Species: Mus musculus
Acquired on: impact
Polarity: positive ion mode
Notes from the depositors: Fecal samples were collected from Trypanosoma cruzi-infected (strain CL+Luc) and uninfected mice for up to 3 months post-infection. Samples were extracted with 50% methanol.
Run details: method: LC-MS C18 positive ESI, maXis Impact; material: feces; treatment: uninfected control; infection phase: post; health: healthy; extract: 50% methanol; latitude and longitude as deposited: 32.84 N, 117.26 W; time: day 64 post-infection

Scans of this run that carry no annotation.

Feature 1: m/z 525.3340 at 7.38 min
86.101, 28 / 104.113, 97 / 117.096, 33 / 125.002, 26 / 184.077, 662
185.079, 27 / 341.306, 75 / 447.256, 24 / 489.323, 23 / 489.823, 42
496.337, 30 / 505.318, 25 / 506.359, 27 / 525.335, 999

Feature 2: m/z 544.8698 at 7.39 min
104.112, 481 / 117.096, 597 / 146.987, 511 / 341.316, 364 / 433.242, 511
487.278, 999 / 488.280, 421 / 491.285, 526 / 511.333, 530 / 518.347, 597
518.845, 451 / 519.313, 360 / 519.351, 413 / 543.368, 376

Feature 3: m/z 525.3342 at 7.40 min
86.103, 25 / 104.112, 115 / 175.134, 25 / 184.077, 430 / 185.081, 40
258.115, 18 / 341.308, 37 / 389.214, 19 / 447.253, 25 / 455.334, 21
496.329, 46 / 496.829, 31 / 506.355, 23 / 525.334, 999

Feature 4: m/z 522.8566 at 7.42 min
86.104, 73 / 99.085, 49 / 104.112, 283 / 175.138, 76 / 184.077, 999
185.080, 77 / 258.121, 59 / 341.308, 51 / 389.218, 62 / 447.259, 83
455.336, 65 / 496.335, 178 / 496.827, 47 / 506.359, 62

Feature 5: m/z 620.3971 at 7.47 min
103.081, 22 / 117.094, 27 / 131.075, 109 / 165.093, 22 / 175.135, 22
189.117, 23 / 353.203, 32 / 371.208, 45 / 540.002, 23 / 584.385, 157
584.885, 149 / 585.394, 46 / 585.886, 27 / 620.395, 999

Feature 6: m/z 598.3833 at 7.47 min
103.080, 14 / 117.095, 34 / 131.075, 113 / 175.137, 28 / 259.140, 13
345.191, 15 / 439.165, 14 / 462.267, 21 / 562.371, 228 / 562.874, 130
563.376, 49 / 563.877, 16 / 595.342, 15 / 598.381, 999

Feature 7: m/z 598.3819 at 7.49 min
103.081, 29 / 117.095, 30 / 131.075, 60 / 175.137, 25 / 462.264, 12
463.280, 14 / 562.305, 12 / 562.372, 145 / 562.872, 128 / 563.369, 35
569.381, 16 / 569.881, 12 / 595.378, 13 / 598.382, 999

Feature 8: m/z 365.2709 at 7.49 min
123.048, 999 / 124.053, 122 / 137.064, 117 / 145.105, 52 / 165.095, 49
221.085, 71 / 305.252, 72 / 333.241, 69

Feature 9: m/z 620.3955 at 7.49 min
117.095, 45 / 131.075, 76 / 133.091, 28 / 165.096, 22 / 175.136, 33
353.201, 25 / 371.212, 31 / 463.251, 20 / 540.017, 19 / 584.381, 78
584.888, 72 / 585.391, 30 / 617.413, 19 / 620.393, 999

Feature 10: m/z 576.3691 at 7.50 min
103.081, 24 / 115.078, 13 / 117.095, 22 / 131.076, 56 / 389.252, 14
540.359, 145 / 540.861, 101 / 541.357, 52 / 547.369, 13 / 573.369, 14
576.368, 999

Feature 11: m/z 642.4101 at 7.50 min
117.096, 49 / 131.075, 33 / 165.095, 86 / 175.138, 46 / 333.154, 18
391.193, 19 / 469.366, 128 / 470.373, 30 / 554.377, 17 / 566.322, 16
606.396, 33 / 606.897, 27 / 607.401, 18 / 642.408, 999

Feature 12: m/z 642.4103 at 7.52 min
117.096, 52 / 131.074, 24 / 165.095, 67 / 166.099, 24 / 175.136, 26
333.158, 21 / 333.241, 58 / 391.192, 20 / 469.368, 80 / 470.369, 19
613.412, 20 / 613.900, 22 / 623.361, 23 / 642.408, 999

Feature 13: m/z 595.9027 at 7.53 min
103.043, 455 / 117.096, 935 / 131.073, 306 / 175.136, 774 / 233.182, 323
331.211, 309 / 361.187, 360 / 403.361, 294 / 535.298, 345 / 562.369, 999
562.869, 495 / 569.385, 644 / 569.883, 338 / 593.366, 433

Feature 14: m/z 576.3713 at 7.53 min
87.050, 11 / 103.045, 18 / 117.096, 40 / 131.074, 29 / 175.137, 13
429.294, 16 / 433.237, 19 / 540.359, 65 / 540.857, 49 / 541.362, 22
547.364, 26 / 547.874, 12 / 573.357, 11 / 576.368, 999

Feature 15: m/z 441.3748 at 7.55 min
109.106, 819 / 135.121, 917 / 147.123, 704 / 149.138, 702 / 161.138, 743
163.153, 999 / 165.096, 613 / 175.153, 664 / 177.167, 584 / 189.168, 692
203.182, 792 / 215.184, 721 / 229.199, 952 / 423.367, 603

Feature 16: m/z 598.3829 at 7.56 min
103.045, 18 / 117.096, 45 / 175.137, 20 / 361.188, 20 / 419.231, 21
477.268, 28 / 535.310, 13 / 562.370, 19 / 562.875, 13 / 569.376, 19
569.881, 22 / 595.463, 13 / 596.338, 42 / 598.383, 999

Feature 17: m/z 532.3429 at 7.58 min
81.039, 15 / 117.097, 40 / 131.076, 122 / 201.101, 13 / 230.122, 21
389.255, 15 / 461.276, 18 / 496.271, 25 / 496.332, 409 / 496.834, 297
497.337, 94 / 497.845, 25 / 505.333, 23 / 532.343, 999

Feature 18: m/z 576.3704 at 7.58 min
103.044, 26 / 117.097, 37 / 175.136, 21 / 235.207, 13 / 276.068, 52
375.206, 26 / 433.242, 23 / 491.284, 24 / 540.354, 13 / 540.854, 14
547.366, 19 / 547.867, 23 / 549.325, 14 / 576.370, 999

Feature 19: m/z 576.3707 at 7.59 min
103.044, 17 / 117.096, 29 / 175.139, 19 / 233.179, 17 / 235.212, 15
276.067, 50 / 317.155, 16 / 375.200, 14 / 433.244, 25 / 491.283, 19
547.369, 28 / 547.874, 18 / 549.326, 27 / 576.368, 999

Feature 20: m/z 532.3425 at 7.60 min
103.081, 16 / 117.096, 20 / 131.075, 100 / 201.100, 15 / 230.121, 24
313.193, 19 / 389.255, 14 / 443.270, 19 / 496.332, 368 / 496.835, 256
497.329, 75 / 497.839, 23 / 532.341, 999

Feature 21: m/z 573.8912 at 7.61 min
99.085, 501 / 103.045, 593 / 117.096, 608 / 133.090, 927 / 175.136, 513
276.066, 999 / 313.196, 539 / 313.276, 638 / 375.203, 669 / 433.237, 794
491.282, 786 / 547.366, 927 / 547.867, 505 / 549.329, 479

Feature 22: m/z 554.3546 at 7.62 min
117.096, 39 / 145.091, 33 / 175.138, 20 / 313.276, 35 / 331.175, 15
389.218, 32 / 429.281, 13 / 447.246, 15 / 518.344, 10 / 518.850, 14
525.350, 42 / 525.854, 30 / 526.352, 14 / 554.356, 999

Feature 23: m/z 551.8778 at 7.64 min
87.050, 217 / 99.085, 217 / 117.094, 437 / 145.088, 446 / 175.136, 411
233.179, 234 / 313.273, 359 / 331.178, 207 / 331.208, 246 / 389.218, 350
505.296, 307 / 518.340, 234 / 525.348, 999 / 525.854, 476

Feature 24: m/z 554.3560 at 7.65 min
115.079, 11 / 117.060, 25 / 117.095, 22 / 145.093, 18 / 175.137, 12
313.277, 24 / 331.213, 13 / 389.221, 20 / 389.254, 17 / 447.262, 19
505.301, 14 / 525.351, 35 / 525.857, 33 / 554.356, 999

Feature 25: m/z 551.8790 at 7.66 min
99.084, 337 / 117.060, 376 / 117.094, 862 / 145.088, 453 / 175.137, 853
331.171, 358 / 371.243, 406 / 389.219, 686 / 389.256, 415 / 429.279, 331
447.260, 760 / 505.295, 552 / 525.356, 999 / 525.855, 879

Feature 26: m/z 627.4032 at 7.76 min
103.044, 16 / 117.096, 40 / 175.137, 19 / 313.205, 11 / 317.184, 13
335.187, 11 / 361.183, 31 / 389.251, 18 / 419.228, 14 / 477.270, 16
535.311, 13 / 593.347, 16 / 598.406, 24 / 627.404, 999

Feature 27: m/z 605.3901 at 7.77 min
117.096, 33 / 157.127, 17 / 161.084, 14 / 165.095, 91 / 166.099, 16
175.137, 34 / 313.203, 13 / 375.201, 29 / 433.245, 19 / 459.249, 14
549.322, 18 / 576.385, 22 / 603.407, 13 / 605.390, 999

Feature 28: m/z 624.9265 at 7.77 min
103.045, 256 / 117.095, 600 / 175.138, 290 / 233.178, 273 / 361.188, 292
419.226, 274 / 477.270, 499 / 535.309, 250 / 593.357, 292 / 598.399, 472
598.902, 304 / 621.418, 246 / 622.031, 999 / 623.037, 308

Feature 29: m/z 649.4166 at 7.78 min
117.095, 74 / 157.128, 22 / 175.137, 36 / 233.176, 22 / 313.204, 24
335.259, 196 / 336.261, 39 / 471.384, 67 / 472.385, 42 / 521.293, 30
579.337, 28 / 637.375, 22 / 647.426, 32 / 649.416, 999

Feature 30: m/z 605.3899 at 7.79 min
103.044, 26 / 117.096, 40 / 165.095, 76 / 175.138, 32 / 317.164, 13
375.202, 13 / 389.259, 14 / 433.240, 21 / 491.285, 16 / 549.321, 16
576.387, 22 / 576.888, 15 / 603.414, 11 / 605.390, 999

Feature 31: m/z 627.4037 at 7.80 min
103.045, 19 / 117.096, 37 / 157.106, 20 / 175.137, 18 / 233.176, 15
303.142, 18 / 361.187, 16 / 389.250, 15 / 419.228, 21 / 477.271, 20
535.314, 17 / 593.346, 19 / 598.398, 32 / 627.404, 999

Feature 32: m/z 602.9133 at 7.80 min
99.086, 270 / 103.045, 331 / 117.095, 999 / 157.109, 368 / 165.095, 676
175.137, 467 / 233.177, 326 / 313.203, 301 / 317.158, 305 / 433.246, 310
459.253, 423 / 549.324, 366 / 576.388, 734 / 576.887, 340

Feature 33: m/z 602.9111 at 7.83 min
103.043, 501 / 117.096, 795 / 161.085, 501 / 165.096, 924 / 175.138, 696
233.179, 576 / 265.048, 644 / 371.244, 474 / 375.206, 944 / 389.254, 511
433.243, 999 / 549.324, 706 / 576.389, 897 / 576.888, 586

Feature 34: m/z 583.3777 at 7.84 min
117.060, 17 / 117.096, 31 / 145.089, 25 / 175.137, 25 / 339.290, 31
389.220, 21 / 447.264, 20 / 447.292, 18 / 505.301, 24 / 554.373, 49
554.877, 37 / 555.383, 13 / 563.345, 18 / 583.378, 999

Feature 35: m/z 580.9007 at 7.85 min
99.085, 341 / 117.059, 610 / 117.096, 999 / 145.089, 557 / 175.138, 487
339.293, 683 / 389.217, 445 / 389.250, 268 / 447.260, 252 / 447.288, 260
505.303, 303 / 554.374, 811 / 554.877, 454 / 563.346, 501

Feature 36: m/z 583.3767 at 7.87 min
117.059, 10 / 117.096, 18 / 145.090, 27 / 175.135, 16 / 233.179, 10
331.209, 10 / 339.291, 22 / 389.218, 26 / 447.256, 32 / 505.300, 24
554.373, 39 / 554.878, 33 / 563.343, 17 / 583.377, 999

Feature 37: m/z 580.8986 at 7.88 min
117.057, 293 / 117.096, 534 / 145.092, 310 / 175.137, 453 / 233.179, 236
331.177, 264 / 339.292, 283 / 389.214, 406 / 389.257, 205 / 447.256, 406
505.304, 326 / 554.372, 999 / 554.879, 407 / 563.341, 283

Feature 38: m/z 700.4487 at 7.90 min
103.044, 34 / 117.095, 71 / 131.075, 34 / 158.077, 20 / 175.136, 51
186.128, 40 / 233.175, 23 / 389.253, 21 / 565.316, 25 / 623.364, 21
664.434, 19 / 664.945, 19 / 681.405, 21 / 700.449, 999

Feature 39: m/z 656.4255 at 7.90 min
117.094, 35 / 131.077, 40 / 173.135, 17 / 175.138, 30 / 193.122, 27
233.176, 28 / 279.236, 21 / 535.309, 18 / 620.405, 38 / 620.910, 46
621.424, 21 / 654.400, 17 / 656.422, 999

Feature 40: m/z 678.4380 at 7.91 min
81.036, 15 / 103.044, 22 / 117.097, 63 / 175.135, 45 / 233.176, 26
313.198, 18 / 405.216, 19 / 579.339, 16 / 637.384, 18 / 642.435, 37
649.429, 19 / 675.442, 41 / 676.421, 19 / 678.436, 999

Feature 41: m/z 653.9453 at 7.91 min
103.080, 628 / 117.095, 741 / 131.074, 761 / 157.129, 612 / 175.136, 959
233.178, 596 / 620.410, 999 / 620.918, 568 / 621.415, 379 / 650.430, 508
650.753, 342 / 650.922, 354 / 651.405, 439 / 652.394, 616

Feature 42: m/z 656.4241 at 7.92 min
81.036, 19 / 87.050, 14 / 103.043, 20 / 103.081, 16 / 117.096, 50
131.075, 30 / 157.126, 17 / 175.136, 29 / 291.223, 15 / 389.252, 17
477.276, 15 / 620.417, 18 / 620.928, 18 / 656.424, 999

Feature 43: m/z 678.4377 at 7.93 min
87.050, 16 / 99.086, 18 / 103.045, 27 / 115.080, 18 / 117.095, 59
131.075, 16 / 175.134, 40 / 186.129, 19 / 405.214, 22 / 463.258, 22
579.337, 20 / 637.373, 26 / 675.426, 27 / 678.436, 999

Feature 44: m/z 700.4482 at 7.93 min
103.044, 17 / 117.095, 83 / 131.074, 16 / 133.090, 18 / 157.110, 16
157.124, 19 / 175.136, 49 / 186.127, 25 / 233.176, 20 / 333.153, 22
389.258, 28 / 391.195, 16 / 681.404, 28 / 700.451, 999

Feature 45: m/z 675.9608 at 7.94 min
99.086, 230 / 115.080, 213 / 117.095, 999 / 157.125, 233 / 175.137, 695
233.178, 332 / 347.169, 319 / 389.254, 289 / 405.209, 316 / 463.254, 402
579.332, 300 / 637.378, 358 / 649.445, 435 / 672.443, 410

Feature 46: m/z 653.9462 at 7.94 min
87.048, 262 / 99.084, 244 / 103.043, 296 / 117.096, 999 / 157.126, 241
175.138, 575 / 233.178, 476 / 361.186, 258 / 389.254, 380 / 419.225, 272
477.268, 280 / 593.354, 241 / 627.916, 273 / 651.416, 285

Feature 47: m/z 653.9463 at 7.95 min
99.084, 290 / 103.044, 428 / 108.091, 276 / 117.095, 999 / 157.106, 325
157.126, 262 / 175.137, 843 / 233.179, 302 / 361.188, 430 / 389.252, 342
419.224, 350 / 535.314, 256 / 627.420, 503 / 651.402, 540

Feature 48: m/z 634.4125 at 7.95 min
87.049, 21 / 103.045, 20 / 117.094, 52 / 175.137, 42 / 375.202, 20
389.250, 24 / 447.295, 21 / 491.289, 18 / 549.320, 16 / 598.402, 21
598.903, 20 / 605.408, 30 / 607.362, 21 / 634.411, 999

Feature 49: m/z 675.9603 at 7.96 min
99.086, 237 / 103.044, 362 / 117.096, 999 / 175.137, 323 / 186.127, 243
347.171, 246 / 389.256, 251 / 405.214, 298 / 463.252, 231 / 521.294, 337
637.385, 250 / 649.935, 397 / 672.451, 591 / 672.956, 253

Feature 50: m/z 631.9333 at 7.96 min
99.086, 517 / 103.044, 707 / 108.091, 743 / 117.095, 999 / 133.090, 427
157.127, 680 / 175.136, 943 / 233.177, 565 / 375.200, 418 / 389.255, 439
549.328, 427 / 598.400, 608 / 605.408, 929 / 607.370, 497

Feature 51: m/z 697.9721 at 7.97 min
99.086, 87 / 103.044, 110 / 117.096, 264 / 175.136, 108 / 333.154, 62
367.203, 64 / 450.253, 68 / 623.363, 77 / 664.418, 69 / 693.963, 139
694.463, 999 / 694.962, 499 / 695.468, 108 / 695.988, 67

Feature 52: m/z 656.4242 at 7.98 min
103.044, 21 / 117.095, 52 / 175.137, 32 / 186.127, 16 / 361.186, 23
389.253, 26 / 419.228, 24 / 447.291, 17 / 477.267, 24 / 535.314, 19
593.350, 20 / 627.924, 17 / 651.393, 27 / 656.424, 999

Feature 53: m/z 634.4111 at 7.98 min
103.045, 23 / 117.096, 39 / 175.137, 26 / 233.178, 15 / 255.158, 13
375.203, 16 / 389.250, 13 / 433.243, 19 / 491.288, 18 / 549.325, 21
605.410, 23 / 605.914, 15 / 607.365, 26 / 634.410, 999

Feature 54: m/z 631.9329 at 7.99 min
87.049, 256 / 103.043, 280 / 117.096, 999 / 157.126, 386 / 175.138, 655
233.178, 283 / 375.199, 441 / 389.253, 330 / 433.244, 358 / 491.286, 427
549.326, 456 / 605.408, 323 / 605.912, 407 / 607.371, 355

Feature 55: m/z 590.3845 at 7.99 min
117.094, 33 / 131.075, 94 / 175.139, 54 / 331.213, 28 / 389.253, 27
403.231, 30 / 447.292, 25 / 461.273, 30 / 505.338, 34 / 519.308, 31
554.373, 420 / 554.877, 284 / 555.376, 107 / 590.384, 999

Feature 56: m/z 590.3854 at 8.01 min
87.051, 24 / 117.095, 58 / 131.074, 88 / 175.136, 24 / 313.200, 25
389.256, 39 / 411.363, 30 / 447.289, 39 / 461.273, 28 / 554.373, 356
554.875, 254 / 555.374, 94 / 587.399, 32 / 590.383, 999

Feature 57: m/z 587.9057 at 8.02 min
89.065, 85 / 99.088, 60 / 117.094, 131 / 131.075, 273 / 133.090, 78
175.136, 121 / 389.253, 149 / 403.227, 57 / 411.366, 64 / 447.286, 73
554.376, 999 / 554.875, 678 / 555.375, 260 / 584.386, 61

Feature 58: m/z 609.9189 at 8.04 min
117.094, 524 / 157.106, 174 / 175.135, 333 / 233.180, 216 / 313.203, 217
331.175, 210 / 389.219, 305 / 447.259, 233 / 505.303, 229 / 548.036, 181
583.395, 999 / 583.895, 361 / 607.061, 182 / 607.419, 181

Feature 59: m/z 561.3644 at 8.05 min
81.037, 42 / 117.094, 76 / 131.074, 41 / 313.199, 58 / 331.211, 61
389.251, 67 / 447.297, 64 / 505.336, 55 / 519.323, 46 / 525.352, 479
525.853, 258 / 526.352, 87 / 559.384, 488 / 561.365, 999

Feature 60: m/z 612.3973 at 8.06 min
117.059, 22 / 117.095, 36 / 175.136, 22 / 233.177, 13 / 313.199, 12
389.215, 12 / 389.251, 14 / 447.253, 22 / 505.298, 27 / 563.341, 18
583.394, 46 / 583.894, 34 / 584.401, 11 / 612.396, 999
